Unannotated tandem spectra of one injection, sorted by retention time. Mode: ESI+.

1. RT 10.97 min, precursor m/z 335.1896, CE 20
41.0383 100
56.2442 10
109.1021 75
129.0015 10
136.0482 40
150.7911 10
153.0300 41
162.0769 10
163.9230 10
172.8619 44
186.0676 10
205.1268 34
207.0787 45
207.8298 10
225.1802 51
235.1682 42
253.1881 33
253.2604 10
258.0888 44
273.1768 33
281.0289 36
301.5656 10
305.6131 10
318.1665 33
328.5249 10
335.1872 45

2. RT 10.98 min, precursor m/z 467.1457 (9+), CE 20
60.0513 16
105.0671 10
107.0835 8
119.0852 13
132.0887 8
133.1019 11
135.1173 10
141.0134 10
147.1136 13
159.1153 9
169.1154 7
174.1325 8
177.1256 10
186.1380 8
199.0207 8
200.1485 8
209.1133 26
215.1761 24
217.1826 8
227.1752 10
235.1977 8
255.2080 57
256.2100 16
263.1138 8
273.2163 100
274.2200 24
291.1160 29
351.2835 8
361.1201 8
374.1194 11
405.1379 12
409.1453 9
414.8057 7
449.1324 22
467.1472 75
1296.7131 12

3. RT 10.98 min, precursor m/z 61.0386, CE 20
48.1211 100

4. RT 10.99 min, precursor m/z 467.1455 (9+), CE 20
45.0341 11
100.0749 9
107.0850 8
119.0837 18
121.0605 18
131.0842 14
133.0983 12
135.0433 8
135.0788 13
135.1137 34
143.0847 8
145.0988 19
147.1193 11
161.1060 11
161.1297 10
169.0617 8
173.1313 21
175.1341 10
199.1454 13
217.0263 13
227.1967 9
239.9900 13
243.2076 9
255.2086 28
256.2106 11
271.1985 9
273.2177 100
274.1078 13
274.2208 17
275.2250 8
290.2048 17
291.1140 32
467.1453 88
469.1448 11
469.2355 15
470.1592 9

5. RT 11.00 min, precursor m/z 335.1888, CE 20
41.0389 100
53.0380 66
60.9894 55
71.0887 70
73.0285 77
81.0801 73
93.0690 59
106.0695 80
107.0884 62
117.0987 56
120.0886 64
121.0627 47
123.0038 67
127.7087 16
130.0591 53
130.9979 55
139.0206 27
139.6735 19
143.0811 69
144.0852 78
151.0457 81
169.0540 80
193.1547 36
217.1521 72
232.9781 44
251.9209 64
272.2451 52
275.1242 28
275.9016 56
301.1813 52
307.2267 34
318.1610 66

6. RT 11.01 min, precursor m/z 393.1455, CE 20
40.6702 12
43.0533 100
45.3280 12
47.0143 12
53.0382 58
55.0169 84
55.0528 62
65.9059 12
67.0538 71
79.0121 73
145.0982 65
155.0107 57
163.0712 45
184.0682 45
184.0785 40
185.0757 45
199.0205 44
217.1172 55
224.1372 69
250.1637 68
261.1322 31
263.2547 45
267.1014 32
310.4515 12
323.2226 51
330.0080 13
335.1449 52
356.2613 73
377.2084 49

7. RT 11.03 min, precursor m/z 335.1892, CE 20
43.1868 7
57.0687 44
93.0685 40
96.0847 26
107.0840 25
123.0519 30
127.1090 36
129.0638 50
134.0936 34
137.1298 29
174.1328 36
177.1232 21
207.5988 7
210.9228 7
217.1569 27
233.6143 7
243.1330 33
243.2001 22
261.1383 10
271.2385 39
272.2402 26
278.8381 7
285.1270 38
287.0019 17
299.1714 33
299.2314 21
314.0565 7
316.1771 10
318.2433 31
335.1907 100

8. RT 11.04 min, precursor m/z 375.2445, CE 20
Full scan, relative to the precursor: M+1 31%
47.0369 2
67.0542 13
71.0834 12
115.0514 12
118.0617 15
123.0434 12
132.1625 2
139.0734 2
174.1224 2
237.8881 2
243.1335 9
250.0707 10
260.0385 2
262.2991 2
284.8250 2
302.1330 11
341.1816 9
359.1451 8
369.8995 2
375.2433 100

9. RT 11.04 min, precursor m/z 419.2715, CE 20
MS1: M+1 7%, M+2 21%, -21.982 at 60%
49.9169 5
59.9539 5
81.0702 25
113.0202 25
117.0661 19
120.0234 5
121.0986 15
143.0698 33
159.0815 5
175.8689 5
189.8405 5
205.1178 20
217.2004 5
229.0291 22
242.8983 5
251.1340 14
278.2715 5
290.1227 19
304.2573 5
312.7376 5
333.1478 24
358.3828 5
359.1925 17
383.9877 5
419.2738 100

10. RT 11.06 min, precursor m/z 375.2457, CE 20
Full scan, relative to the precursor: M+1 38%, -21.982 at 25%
45.9481 3
67.0528 21
77.0790 3
109.0622 11
173.1180 3
173.8198 3
221.7619 3
223.1104 9
225.1635 11
235.1468 17
237.9075 3
267.9575 4
308.1517 3
312.2933 6
375.2451 100

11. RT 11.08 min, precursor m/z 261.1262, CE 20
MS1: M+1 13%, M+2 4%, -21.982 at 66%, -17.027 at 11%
80.0687 20
87.0555 20
133.0967 77
171.0643 100
178.9985 82
181.0930 20
204.0873 73
205.1562 77
213.2208 20

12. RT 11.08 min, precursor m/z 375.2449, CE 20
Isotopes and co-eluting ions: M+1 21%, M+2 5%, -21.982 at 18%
81.0306 10
86.0845 1
87.0427 7
123.0785 6
149.1315 8
153.8598 1
185.0914 7
194.1042 5
200.1502 4
201.0674 4
215.1395 6
224.0898 1
249.1039 2
283.2567 6
292.9699 5
295.1283 5
306.9637 1
317.2038 5
318.2477 6
327.0623 1
333.8560 7
357.1344 8
375.2453 100

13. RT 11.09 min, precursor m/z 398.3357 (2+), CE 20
43.0526 32
45.0327 60
55.0532 46
57.0693 100
67.0539 27
71.0870 39
73.0274 40
121.0622 38
121.0981 39
165.0894 64
166.0590 38
184.0681 68
187.1192 25
188.1190 37
201.1630 26
225.0740 35
228.0006 34
241.0869 34
262.2504 27
267.1582 32
272.1522 32
291.2238 31
292.2314 21
318.1672 39
319.1910 35
319.2273 20
322.2115 49
337.2014 30
341.0171 31
380.1108 46
381.1837 22
419.2446 25
478.3810 43
480.3327 37
502.3197 56
558.4362 33

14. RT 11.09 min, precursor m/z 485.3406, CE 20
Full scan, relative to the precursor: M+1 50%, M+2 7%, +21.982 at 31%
45.0330 100
61.0408 41
81.0435 8
102.0518 8
135.1134 42
140.9980 18
145.9780 8
164.1505 28
165.0860 46
179.8093 8
200.2352 8
209.1143 53
247.1968 18
251.1256 46
255.2055 61
270.8532 13
271.1334 31
271.1497 23
273.2233 29
278.2038 43
308.2509 27
309.1431 24
309.2336 25
311.1588 25
311.2186 32
312.2152 36
313.0378 8
327.1163 11
335.2564 16
339.1589 19
340.8943 33
347.9920 35
367.8980 8
389.7128 8
449.2554 15
469.2332 40

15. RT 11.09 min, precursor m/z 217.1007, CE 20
56.9432 56
57.0738 79
81.9815 12
83.0855 100
94.8726 12
147.0779 64
159.0756 78
186.0370 68
197.0080 28
200.2507 12
207.0782 12

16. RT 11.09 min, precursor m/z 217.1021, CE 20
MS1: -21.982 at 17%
58.0285 86
71.0308 51
72.9547 14
79.8902 14
88.0718 100
115.0529 51
126.9447 41
149.0936 33
165.8302 14
217.1054 83

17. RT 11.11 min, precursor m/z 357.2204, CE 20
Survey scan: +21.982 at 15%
71.0486 43
74.9768 10
142.8540 10
177.0315 55
179.0472 10
200.9831 31
210.0381 10
253.9963 10
257.1478 22
262.0595 35
271.0240 20
275.1944 21
313.1684 35
323.2532 10
339.1789 10
357.2196 100

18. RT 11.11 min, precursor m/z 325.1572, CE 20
44.9985 15
57.0354 82
57.0700 87
61.0393 100
62.0418 57
67.0529 87
78.9029 15
92.0507 63
94.0642 93
122.1052 78
131.9273 35
135.0842 83
166.0915 58
179.8262 15
181.0703 57
191.0896 78
191.1784 55
196.8159 15
234.1094 15
257.0768 70
257.9749 58
269.2944 15

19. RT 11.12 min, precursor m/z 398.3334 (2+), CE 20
45.0329 100
57.0687 33
61.0380 27
61.0468 21
69.0677 19
73.0282 15
82.0625 13
85.0999 20
86.0963 26
89.0597 18
105.0295 21
110.4686 3
121.0634 34
124.9977 27
129.0689 16
132.4952 3
139.0387 13
177.1093 23
184.0637 19
189.1612 6
203.1754 13
210.1180 15
220.1335 4
227.2151 12
247.2596 4
264.2630 13
271.1506 18
276.7686 3
282.0654 8
308.9593 7
318.1646 31
318.1892 9
319.1889 12
338.4383 3
430.0851 9
550.2610 6

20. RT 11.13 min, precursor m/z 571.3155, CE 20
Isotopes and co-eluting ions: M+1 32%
49.9880 4
61.0382 49
96.0196 4
107.0805 25
124.9985 20
135.8651 4
147.1157 25
157.0968 26
161.0178 9
189.1237 14
214.7612 4
217.1543 11
265.1783 4
285.1094 16
299.2336 94
299.2608 12
300.2399 41
317.2058 15
317.2402 100
335.2552 25
337.2594 9
341.0260 15
341.9891 16
342.9232 4
357.1015 4
359.9347 4
376.2502 12
395.1303 4
409.1263 18
449.2975 4
475.2589 10
513.1979 13
544.3411 4
547.8451 4

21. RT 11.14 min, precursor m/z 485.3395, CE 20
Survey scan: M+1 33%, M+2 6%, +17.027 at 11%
66.0386 11
71.0142 49
94.0050 11
105.0670 47
115.0501 28
121.0687 40
133.0836 52
161.1327 22
167.8461 11
180.9746 11
193.1792 11
210.1176 57
210.8543 11
227.1761 52
241.0334 47
245.1450 43
253.0143 20
255.2075 100
273.2139 58
275.7106 11
277.0458 11
291.2279 100
293.2071 23
294.0985 24
308.1633 51
309.1479 58
311.1936 29
335.2560 34
357.2346 53
384.4128 11
395.7304 11
402.6641 11
421.1772 54
441.3211 17
449.2449 39
456.7234 19

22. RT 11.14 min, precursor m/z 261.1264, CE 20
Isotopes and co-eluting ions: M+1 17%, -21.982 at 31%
41.0380 100
53.0370 28
146.0995 12
186.9476 12
187.1126 69
217.0522 12
251.1339 39

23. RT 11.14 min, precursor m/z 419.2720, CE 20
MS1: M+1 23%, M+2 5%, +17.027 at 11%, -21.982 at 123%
112.8586 6
164.8843 6
201.0026 28
203.0271 6
274.1390 26
283.2588 29
294.9991 24
296.2667 6
335.8007 6
349.9794 6
357.8385 7
396.2058 6
419.2715 100

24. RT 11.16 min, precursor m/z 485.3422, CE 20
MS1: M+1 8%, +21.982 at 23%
45.0330 100
46.0377 66
56.0652 11
90.0369 11
116.9466 26
120.0785 11
124.8651 11
133.0838 38
147.1692 11
175.1465 43
176.1042 46
216.0161 11
237.0886 57
239.9288 11
255.7628 11
260.8553 11
271.1543 30
275.2701 28
283.9674 13
291.2259 34
293.2064 34
296.1531 11
308.2595 30
320.3660 11
333.0873 11
338.4152 11
358.8858 11
359.2039 33
386.7769 11
399.2273 21
433.4550 11
438.1306 11
440.1889 56
458.0383 11

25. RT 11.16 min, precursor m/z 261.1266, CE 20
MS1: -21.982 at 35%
64.9777 12
71.0848 53
103.0547 100
112.0835 12
119.0832 76
141.9348 62
143.0466 29
170.0975 50
171.1775 12
182.1072 54
188.0928 74
201.0139 39
202.1432 39
213.8041 12
217.0194 62
217.1032 12
218.9973 58
226.1253 32
256.8901 12
261.1280 82

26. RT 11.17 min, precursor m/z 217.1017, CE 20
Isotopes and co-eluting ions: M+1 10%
62.9887 100
78.9923 21
79.0635 21
80.0969 21
105.0701 71
111.9537 21
112.9304 21
155.0318 21
157.9456 21

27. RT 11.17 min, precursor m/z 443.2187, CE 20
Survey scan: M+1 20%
45.0439 46
70.0718 32
99.0949 8
130.8324 8
152.0434 10
177.9194 26
178.9941 36
193.7782 8
203.1423 11
209.0080 31
210.2477 8
246.7544 8
249.1852 40
266.1045 18
266.3340 18
267.1897 100
267.2300 30
268.7335 12
270.2857 9
276.0996 8
315.8362 12
358.8888 8
370.4226 8
382.9012 8
424.3861 24
424.4258 37
426.2535 46
443.2217 61

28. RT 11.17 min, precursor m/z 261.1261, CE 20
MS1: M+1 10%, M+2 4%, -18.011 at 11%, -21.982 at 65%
83.9053 4
86.9734 4
91.0541 14
168.0742 4
241.9586 4
261.1261 100

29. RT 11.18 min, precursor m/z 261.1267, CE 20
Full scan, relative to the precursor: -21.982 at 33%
59.9320 77
145.1002 82
159.0696 16
208.9595 50
218.1465 16
225.8650 16
225.8835 48
251.2783 16
261.1282 100

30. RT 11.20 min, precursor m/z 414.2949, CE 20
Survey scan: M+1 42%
43.0206 34
45.0313 46
52.9864 7
67.0569 41
70.9814 7
91.0540 38
121.0640 31
121.1003 39
133.0986 17
147.1155 48
163.1112 38
165.0890 42
167.1041 24
167.8868 7
200.1512 23
207.8162 7
218.1651 7
222.1890 60
227.1252 26
236.0900 40
243.1674 34
251.2057 19
255.2272 35
255.9959 28
277.0144 7
292.9326 42
318.2038 23
321.2542 51
323.2590 37
339.2654 20
340.2660 23
343.1595 36
353.2029 36
367.1863 22
398.2443 16
414.2923 100

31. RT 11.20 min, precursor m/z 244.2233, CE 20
43.0536 24
44.0499 100
45.0238 5
46.8388 5
51.9388 19
53.0376 17
55.0179 27
57.0323 23
57.0683 71
58.0707 24
65.8370 5
69.3070 5
76.0380 29
77.4023 5
83.7038 5
105.0697 23
115.0548 23
130.0744 36
140.9629 5
152.1800 5
160.1458 5
168.8045 5
233.5011 17

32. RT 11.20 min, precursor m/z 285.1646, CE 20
43.0537 40
43.2529 9
55.0545 76
55.2701 9
83.0825 29
83.0896 45
93.0673 64
95.0827 72
105.0665 24
107.0839 50
109.0995 78
135.1124 17
136.1183 25
136.6471 24
146.0559 40
175.1427 55
189.1618 100
191.0999 13
204.1757 30
206.7030 12
215.1836 30
245.5510 9
285.1674 16

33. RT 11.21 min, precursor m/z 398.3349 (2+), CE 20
43.0542 56
44.0569 30
45.0340 100
57.0686 59
58.0719 22
79.0524 37
81.0691 24
112.0371 20
118.9186 21
131.0826 14
133.0803 28
134.9505 20
143.0832 31
150.1144 13
157.1195 17
163.1070 25
166.0949 27
195.1174 16
207.1304 18
215.0659 20
222.1854 18
228.1005 21
239.1163 21
263.2534 10
271.1466 55
275.1634 31
276.9648 20
287.0169 24
291.2255 10
295.1860 25
295.5191 7
303.6083 26
319.1938 9
333.1932 17
381.1657 20
401.2560 18

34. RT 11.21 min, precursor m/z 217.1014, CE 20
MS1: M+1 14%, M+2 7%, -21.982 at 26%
53.9394 100
57.0329 89
79.9450 13
105.0925 13
128.0625 50
143.9041 13
166.8701 13

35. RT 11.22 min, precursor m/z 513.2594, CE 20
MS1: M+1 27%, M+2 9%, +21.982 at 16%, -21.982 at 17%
81.0665 34
121.0620 49
134.0959 44
155.0844 36
160.1180 19
161.9209 7
164.8258 7
185.0059 41
189.1083 10
197.1375 31
233.1700 33
239.0659 19
279.1902 37
285.2468 14
304.2715 21
319.2328 22
330.1884 21
334.2380 25
335.2333 40
337.2283 100
337.3116 8
338.2302 24
339.1849 60
339.2395 24
380.0555 7
393.0899 29
430.7662 7
453.1346 26
455.2096 18
481.3248 21
482.6881 7
485.3409 15
497.8330 7
513.2652 99

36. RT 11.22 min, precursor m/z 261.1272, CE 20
53.9371 90
55.9379 60
73.0270 60
81.2545 15
107.0480 63
128.0073 15
129.4678 23
135.1131 100
136.9539 73
141.0689 35
144.5232 15
149.6247 23
151.0715 77
160.8467 15
176.9835 58
191.4008 15
203.8374 25
209.7671 15
239.0726 15

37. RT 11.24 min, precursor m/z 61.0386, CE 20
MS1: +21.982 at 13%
48.7072 100

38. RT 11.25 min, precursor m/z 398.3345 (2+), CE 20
41.0381 30
44.0503 46
45.0337 100
46.0663 25
57.0693 72
74.9536 28
86.0953 81
93.0660 65
98.9850 33
105.0680 49
106.0708 34
121.0606 40
153.9691 44
154.9985 11
164.9991 28
177.1073 36
184.0683 42
184.0839 43
204.0070 27
208.1328 28
222.1815 28
227.0192 8
240.1459 42
262.2459 68
264.2654 24
265.2650 31
269.1521 22
300.1530 31
317.3178 36
319.1872 31
321.2024 29
347.2116 17
379.1522 27
379.2873 23
400.2857 37
478.3235 31

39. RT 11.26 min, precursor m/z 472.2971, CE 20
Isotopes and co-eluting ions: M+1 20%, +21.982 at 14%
51.9629 5
82.9220 5
116.9930 26
119.0833 30
132.0491 16
134.0881 20
135.1154 19
138.8696 5
156.0374 35
163.1507 15
164.9210 18
181.0233 18
183.1361 12
187.0675 31
196.0956 5
199.1561 19
260.1984 12
279.2291 14
323.9600 5
342.3676 5
391.2237 7
393.1325 18
397.8092 5
419.2386 22
419.3088 26
443.1385 19
472.2966 100

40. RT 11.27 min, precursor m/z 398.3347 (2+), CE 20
41.0392 17
43.0532 34
45.0328 100
52.4717 3
57.0708 15
57.0815 20
64.6058 3
71.0860 23
83.0821 11
89.0579 30
105.0393 3
105.0670 15
121.0622 16
124.9967 16
125.1049 4
132.9730 12
163.1453 16
165.0859 12
166.0898 16
169.0603 11
184.0706 13
191.1032 11
205.1179 15
209.1164 8
222.1792 13
262.2473 24
264.2630 8
265.2678 10
271.1494 13
271.2116 7
301.2492 10
303.2132 11
337.2050 7
380.2371 8
400.1737 6
478.3204 6

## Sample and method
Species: Homo sapiens
MS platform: Bruker TIMS tof MS
Sample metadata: material: urine; extract: FASP filtrate; factor: Metabolite peak Area; chromatography: Reversed phase; Bruker Intensity Solo 1.8 C18-2 (2.1 × 100 mm 1.8 μm 90 Å)
Study: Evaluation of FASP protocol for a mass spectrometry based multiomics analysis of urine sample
